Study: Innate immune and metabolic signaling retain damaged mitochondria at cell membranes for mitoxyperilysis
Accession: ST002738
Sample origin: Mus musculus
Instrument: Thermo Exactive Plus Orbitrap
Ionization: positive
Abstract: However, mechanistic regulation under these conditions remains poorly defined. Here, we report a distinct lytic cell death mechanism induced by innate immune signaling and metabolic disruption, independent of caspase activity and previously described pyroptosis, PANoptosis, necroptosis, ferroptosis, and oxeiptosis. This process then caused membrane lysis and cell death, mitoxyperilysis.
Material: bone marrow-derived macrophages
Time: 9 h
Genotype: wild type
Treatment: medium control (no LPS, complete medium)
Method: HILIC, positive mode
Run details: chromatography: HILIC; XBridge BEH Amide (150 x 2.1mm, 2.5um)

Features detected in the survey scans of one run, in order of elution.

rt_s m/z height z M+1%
301 169.086 3.4e5 - -
304 230.211 1.6e6 - -
304 315.203 1.6e6 - -
304 598.381 1.1e6 - -
304 399.256 9.7e5 3 98
304 460.645 3.0e5 - -
306 87.080 2.4e6 - -
306 275.125 8.3e5 - -
306 310.258 7.8e5 - -
306 312.289 6.1e5 - -
306 124.124 3.5e5 - -
306 161.096 2.4e5 - -
308 175.133 2.7e6 - -
308 272.185 2.2e6 - -
308 231.099 1.9e6 - -
308 127.086 1.8e6 - -
308 136.112 1.4e6 - -
308 102.091 1.1e6 - -
308 145.097 1.1e6 - -
308 74.060 1.0e6 - -
308 257.185 7.9e5 - -
308 172.133 7.3e5 - -
308 81.070 5.1e5 - -
308 80.049 4.1e5 - -
308 74.104 3.0e5 - -
310 199.144 3.0e6 - -
310 128.107 2.9e6 - -
310 115.075 2.4e6 - -
310 99.044 2.3e6 - -
310 138.091 2.1e6 - -
310 141.091 2.0e6 - -
310 121.101 1.9e6 - -
310 137.096 1.8e6 - -
310 281.138 1.7e6 - -
310 139.112 1.6e6 - -
310 111.080 1.6e6 - -
310 181.122 1.6e6 - -
310 438.305 1.5e6 - -
310 95.085 1.4e6 - -
310 109.101 1.3e6 - -
310 100.076 1.2e6 - -
310 99.080 1.1e6 - -
310 74.113 1.0e6 - -
310 139.075 1.0e6 - -
310 96.081 8.5e5 - -
310 170.117 8.3e5 - -
310 140.107 7.6e5 - -
310 135.117 7.2e5 - -
310 157.122 6.1e5 - -
310 152.107 5.7e5 - -
310 156.138 4.8e5 - -
310 74.103 4.8e5 - -
310 168.138 4.4e5 - -
310 137.107 2.9e5 - -
312 258.169 2.8e6 - -
312 199.157 2.0e6 - -
312 132.102 2.0e6 - -
312 255.159 1.7e6 - -
312 118.065 1.6e6 - -
312 244.190 1.6e6 - -
312 155.118 1.5e6 - -
312 193.170 1.3e6 - -
312 74.080 1.3e6 - -
312 387.198 1.2e6 - -
312 118.086 9.1e5 - -
312 138.128 8.9e5 - -
312 213.148 7.2e5 - -
312 107.085 6.6e5 - -
312 128.118 6.1e5 - -
312 211.180 5.9e5 - -
312 194.154 5.1e5 - -
312 269.138 4.4e5 - -
312 166.123 4.1e5 - -
312 211.200 3.9e5 - -
315 309.126 2.8e6 - -
315 360.237 2.1e6 1 26
315 133.086 2.0e6 - -
315 460.269 1.8e6 1 40
315 116.082 1.7e6 - -
315 165.138 1.6e6 - -
315 233.078 1.6e6 - -
315 208.181 1.5e6 1 14
315 143.118 1.4e6 - -
315 806.566 1.2e6 - -
315 209.151 1.1e6 - -
315 810.599 9.4e5 - -
315 187.180 5.4e5 - -
315 770.505 4.5e5 - -
317 808.581 2.7e6 1 52
317 627.533 2.5e6 - -
317 784.583 1.9e6 - -
317 780.549 1.9e6 - -
317 730.536 1.5e6 1 46
317 183.099 1.1e6 - -
317 184.073 1.0e6 - -
317 104.107 9.8e5 - -
317 750.540 8.6e5 - -
317 744.588 6.8e5 - -
317 599.502 6.7e5 - -
317 772.582 5.6e5 1 49
